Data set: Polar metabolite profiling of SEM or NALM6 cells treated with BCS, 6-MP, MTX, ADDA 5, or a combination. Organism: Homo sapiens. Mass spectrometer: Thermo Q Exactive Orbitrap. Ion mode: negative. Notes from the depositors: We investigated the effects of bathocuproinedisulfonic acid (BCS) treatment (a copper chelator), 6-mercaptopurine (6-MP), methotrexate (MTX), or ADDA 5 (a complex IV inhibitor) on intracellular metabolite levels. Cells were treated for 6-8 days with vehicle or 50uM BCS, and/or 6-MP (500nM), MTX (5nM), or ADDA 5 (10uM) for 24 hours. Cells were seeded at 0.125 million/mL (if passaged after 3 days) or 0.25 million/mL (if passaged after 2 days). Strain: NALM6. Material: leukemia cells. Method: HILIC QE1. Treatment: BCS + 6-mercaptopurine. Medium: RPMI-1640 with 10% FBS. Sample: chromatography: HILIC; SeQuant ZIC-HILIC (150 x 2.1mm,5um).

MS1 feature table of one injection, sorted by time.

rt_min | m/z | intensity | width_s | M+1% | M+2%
9.17 | 138.020 | 4.0e6 | 16 | - | -
9.17 | 367.052 | 3.3e6 | 5 | 15 | -
9.17 | 425.004 | 3.2e6 | 4 | 17 | -
9.17 | 341.975 | 2.8e6 | 4 | 8 | 8
9.17 | 294.084 | 2.7e6 | 4 | 7 | -
9.17 | 171.007 | 2.6e6 | 5 | - | -
9.17 | 123.999 | 2.3e6 | 6 | - | -
9.17 | 423.040 | 2.3e6 | 4 | - | -
9.17 | 106.996 | 2.3e6 | 6 | - | -
9.17 | 606.076 | 1.9e6 | 4 | 24 | -
9.17 | 100.041 | 1.9e6 | 5 | - | -
9.17 | 320.063 | 1.8e6 | 4 | 12 | -
9.17 | 343.029 | 1.8e6 | 4 | - | -
9.17 | 302.052 | 1.7e6 | 4 | 13 | 21
9.17 | 281.028 | 1.6e6 | 4 | - | -
9.17 | 256.047 | 1.6e6 | 4 | - | -
9.17 | 385.063 | 1.6e6 | 5 | 2 | -
9.17 | 341.073 | 1.5e6 | 4 | 10 | -
9.17 | 443.014 | 1.5e6 | 4 | 15 | -
9.17 | 277.057 | 1.4e6 | 4 | - | -
9.17 | 381.982 | 1.4e6 | 4 | - | -
9.17 | 426.023 | 1.4e6 | 4 | - | -
9.17 | 363.035 | 1.3e6 | 4 | - | -
9.17 | 366.068 | 1.3e6 | 4 | 13 | -
9.17 | 347.043 | 1.3e6 | 5 | - | -
9.17 | 599.021 | 1.3e6 | 4 | 33 | -
9.17 | 365.054 | 1.2e6 | 5 | - | -
9.17 | 405.030 | 1.2e6 | 4 | - | -
9.17 | 441.051 | 1.2e6 | 4 | - | -
9.17 | 291.084 | 1.2e6 | 4 | - | -
9.17 | 431.078 | 1.1e6 | 4 | - | -
9.17 | 503.056 | 1.1e6 | 4 | 15 | -
9.17 | 249.062 | 1.1e6 | 4 | - | -
9.17 | 502.982 | 1.1e6 | 4 | 16 | -
9.17 | 475.068 | 1.0e6 | 4 | - | -
9.17 | 276.073 | 1.0e6 | 4 | - | -
9.17 | 335.017 | 9.5e5 | 4 | - | -
9.17 | 339.057 | 9.3e5 | 4 | - | -
9.17 | 617.031 | 9.3e5 | 5 | - | -
9.17 | 381.047 | 9.2e5 | 4 | - | -
9.17 | 361.040 | 9.1e5 | 4 | 30 | -
9.17 | 375.038 | 8.9e5 | 4 | - | -
9.17 | 365.085 | 8.8e5 | 4 | - | -
9.17 | 338.074 | 8.7e5 | 5 | - | -
9.17 | 337.090 | 8.7e5 | 4 | - | -
9.17 | 251.018 | 8.6e5 | 4 | - | -
9.17 | 275.041 | 8.5e5 | 4 | - | -
9.17 | 321.047 | 7.9e5 | 5 | - | -
9.17 | 520.992 | 7.6e5 | 4 | - | -
9.17 | 586.993 | 7.4e5 | 4 | - | -
9.17 | 303.037 | 7.4e5 | 4 | - | -
9.17 | 258.062 | 6.6e5 | 5 | - | -
9.17 | 230.067 | 6.2e5 | 4 | - | -
9.17 | 319.079 | 6.0e5 | 4 | - | -
9.17 | 363.068 | 5.8e5 | 4 | 38 | -
9.17 | 343.042 | 5.7e5 | 4 | - | -
9.17 | 265.057 | 5.7e5 | 5 | - | -
9.17 | 276.988 | 5.6e5 | 5 | - | -
9.17 | 274.057 | 5.5e5 | 4 | - | -
9.17 | 413.067 | 5.5e5 | 5 | - | -
9.17 | 305.052 | 5.5e5 | 4 | - | -
9.17 | 245.972 | 5.4e5 | 5 | - | -
9.17 | 519.075 | 5.4e5 | 4 | - | -
9.17 | 134.047 | 5.3e5 | 11 | - | -
9.17 | 231.051 | 5.3e5 | 4 | - | -
9.17 | 293.176 | 5.1e5 | 4 | - | -
9.17 | 458.041 | 5.1e5 | 4 | - | -
9.17 | 253.051 | 5.0e5 | 4 | - | -
9.17 | 336.106 | 4.9e5 | 5 | - | -
9.17 | 435.078 | 4.9e5 | 5 | - | -
9.17 | 327.047 | 4.9e5 | 4 | - | -
9.17 | 465.089 | 4.9e5 | 5 | - | -
9.17 | 601.072 | 4.8e5 | 5 | - | -
9.17 | 299.039 | 4.8e5 | 5 | - | -
9.17 | 583.060 | 4.7e5 | 5 | - | -
9.17 | 379.032 | 4.7e5 | 4 | - | -
9.17 | 292.068 | 4.6e5 | 5 | - | -
9.17 | 613.141 | 4.6e5 | 5 | 40 | -
9.17 | 504.010 | 4.3e5 | 5 | - | -
9.17 | 350.976 | 4.2e5 | 5 | - | -
9.25 | 174.017 | 1.3e6 | 5 | - | -
9.25 | 144.007 | 1.1e6 | 5 | - | -
9.28 | 306.986 | 2.8e6 | 8 | - | -
9.28 | 257.982 | 2.2e6 | 8 | - | -
9.28 | 277.018 | 8.0e5 | 8 | 17 | -
9.28 | 440.999 | 4.5e5 | 7 | - | -
9.33 | 228.997 | 1.0e6 | 6 | - | -
9.36 | 96.970 | 9.0e5 | 6 | - | -
9.41 | 437.020 | 4.2e5 | 14 | - | -
9.41 | 415.038 | 5.4e6 | 3 | 16 | 3
9.41 | 422.027 | 3.3e6 | 8 | - | -
9.41 | 383.048 | 3.1e6 | 3 | - | -
9.41 | 401.058 | 2.6e6 | 3 | 13 | -
9.41 | 88.988 | 2.0e6 | 16 | - | -
9.41 | 399.042 | 1.8e6 | 3 | 12 | -
9.41 | 118.999 | 1.6e6 | 8 | - | -
9.41 | 161.009 | 1.1e6 | 15 | - | -
9.41 | 72.993 | 8.3e5 | 18 | - | -
9.41 | 367.052 | 8.3e5 | 3 | 15 | -
9.41 | 190.036 | 8.1e5 | 15 | - | -
9.41 | 140.012 | 7.7e5 | 13 | - | -
9.41 | 193.024 | 7.2e5 | 8 | - | -
9.41 | 294.084 | 7.1e5 | 8 | - | -
9.41 | 417.053 | 7.0e5 | 3 | - | -
9.41 | 106.023 | 6.2e5 | 13 | - | -
9.41 | 73.030 | 6.0e5 | 8 | - | -
9.41 | 76.970 | 5.9e5 | 11 | - | -
9.41 | 210.034 | 5.5e5 | 8 | - | -
9.41 | 193.036 | 5.2e5 | 10 | - | -
9.41 | 116.983 | 5.1e5 | 15 | - | -
9.41 | 147.024 | 4.7e5 | 8 | - | -
9.41 | 602.988 | 4.6e5 | 4 | - | -
9.41 | 147.036 | 4.5e5 | 5 | - | -
9.41 | 116.035 | 4.4e5 | 13 | - | -
9.47 | 123.999 | 1.2e6 | 8 | - | -
9.47 | 170.046 | 4.9e5 | 10 | - | -
9.49 | 245.972 | 5.2e6 | 4 | 8 | 4
9.49 | 306.986 | 3.6e6 | 5 | 14 | -
9.49 | 406.032 | 3.3e6 | 8 | - | -
9.49 | 302.052 | 3.1e6 | 3 | - | -
9.49 | 426.955 | 2.7e6 | 4 | - | -
9.49 | 257.982 | 2.5e6 | 8 | - | -
9.49 | 106.996 | 2.0e6 | 10 | - | -
9.49 | 424.043 | 1.9e6 | 8 | - | -
9.49 | 80.965 | 1.6e6 | 16 | - | -
9.49 | 383.048 | 1.4e6 | 4 | 19 | -
9.49 | 78.959 | 1.2e6 | 11 | - | -
9.49 | 86.025 | 1.1e6 | 6 | - | -
9.49 | 333.060 | 1.1e6 | 5 | - | -
9.49 | 176.028 | 1.1e6 | 13 | - | -
9.49 | 172.025 | 9.8e5 | 11 | - | -
9.49 | 166.015 | 9.6e5 | 13 | 12 | 38
9.49 | 155.993 | 8.3e5 | 10 | - | -
9.49 | 399.042 | 8.2e5 | 4 | 17 | -
9.49 | 382.966 | 7.9e5 | 5 | - | -
9.49 | 345.058 | 7.3e5 | 5 | - | -
9.49 | 335.017 | 7.0e5 | 5 | - | -
9.49 | 113.025 | 6.5e5 | 10 | - | -
9.49 | 140.036 | 6.3e5 | 10 | - | -
9.49 | 379.033 | 5.4e5 | 8 | 18 | -
9.49 | 229.012 | 5.1e5 | 8 | - | -
9.49 | 288.997 | 5.1e5 | 5 | - | -
9.49 | 138.986 | 5.0e5 | 11 | - | -
9.49 | 259.985 | 4.8e5 | 5 | - | -
9.49 | 417.054 | 4.7e5 | 4 | - | -
9.49 | 169.014 | 4.7e5 | 13 | - | -
9.52 | 174.017 | 3.9e6 | 8 | - | -
9.52 | 103.004 | 1.5e6 | 15 | - | -
9.52 | 88.004 | 1.2e6 | 16 | - | -
9.52 | 129.030 | 9.5e5 | 11 | - | -
9.52 | 74.025 | 5.9e5 | 15 | - | -
9.52 | 150.017 | 5.7e5 | 5 | - | -
9.52 | 114.020 | 4.9e5 | 19 | - | -
9.52 | 83.025 | 4.2e5 | 15 | - | -
9.63 | 363.002 | 6.4e6 | 15 | - | -
9.63 | 377.018 | 6.4e6 | 5 | 13 | 3
9.63 | 426.955 | 5.1e6 | 4 | - | -
9.63 | 306.986 | 5.1e6 | 3 | 12 | 7
9.63 | 407.028 | 4.8e6 | 5 | - | -
9.63 | 423.023 | 4.7e6 | 5 | - | -
9.63 | 245.972 | 4.3e6 | 3 | 7 | 5
9.63 | 395.028 | 3.9e6 | 5 | 11 | 5
9.63 | 302.052 | 3.5e6 | 5 | 11 | -
9.63 | 257.982 | 3.2e6 | 4 | 13 | 18
9.63 | 392.017 | 3.0e6 | 5 | - | -
9.63 | 368.009 | 2.8e6 | 4 | - | -
9.63 | 165.041 | 2.1e6 | 6 | - | -
9.63 | 349.023 | 1.9e6 | 5 | 11 | -
9.63 | 273.073 | 1.7e6 | 4 | - | -
9.63 | 362.006 | 1.7e6 | 15 | - | -
9.63 | 578.960 | 1.6e6 | 4 | - | -
9.63 | 376.021 | 1.6e6 | 5 | - | -
9.63 | 345.058 | 1.4e6 | 4 | - | -
9.63 | 164.057 | 1.2e6 | 5 | - | -
9.63 | 243.063 | 9.0e5 | 4 | 14 | -
9.63 | 394.032 | 8.8e5 | 5 | - | -
9.63 | 381.982 | 8.4e5 | 5 | 23 | -
9.63 | 335.017 | 8.3e5 | 5 | 18 | -
9.63 | 106.023 | 7.9e5 | 5 | - | -
9.63 | 361.023 | 7.6e5 | 5 | 12 | -
9.63 | 382.966 | 7.0e5 | 5 | 13 | -
9.63 | 227.961 | 6.6e5 | 5 | - | -
9.63 | 333.028 | 5.9e5 | 5 | - | -
9.63 | 362.085 | 5.7e5 | 5 | - | -
9.63 | 335.074 | 5.6e5 | 5 | - | -
9.63 | 172.025 | 5.6e5 | 5 | - | -
9.63 | 228.997 | 5.2e5 | 4 | - | -
9.63 | 348.026 | 4.9e5 | 5 | - | -
9.63 | 323.063 | 4.4e5 | 5 | - | -
9.63 | 320.063 | 4.2e5 | 5 | - | -
9.63 | 445.054 | 4.2e5 | 4 | - | -
9.71 | 257.982 | 2.3e6 | 9 | 14 | -
9.71 | 243.063 | 9.5e5 | 8 | - | -
9.71 | 445.054 | 6.0e5 | 3 | 8 | -
9.71 | 242.055 | 5.3e5 | 4 | - | -
9.74 | 94.981 | 5.4e6 | 5 | - | -
9.74 | 75.009 | 4.4e6 | 7 | - | -
9.74 | 111.009 | 3.7e6 | 8 | - | -
9.74 | 96.970 | 3.1e6 | 7 | - | -
9.74 | 173.009 | 2.1e6 | 8 | - | -
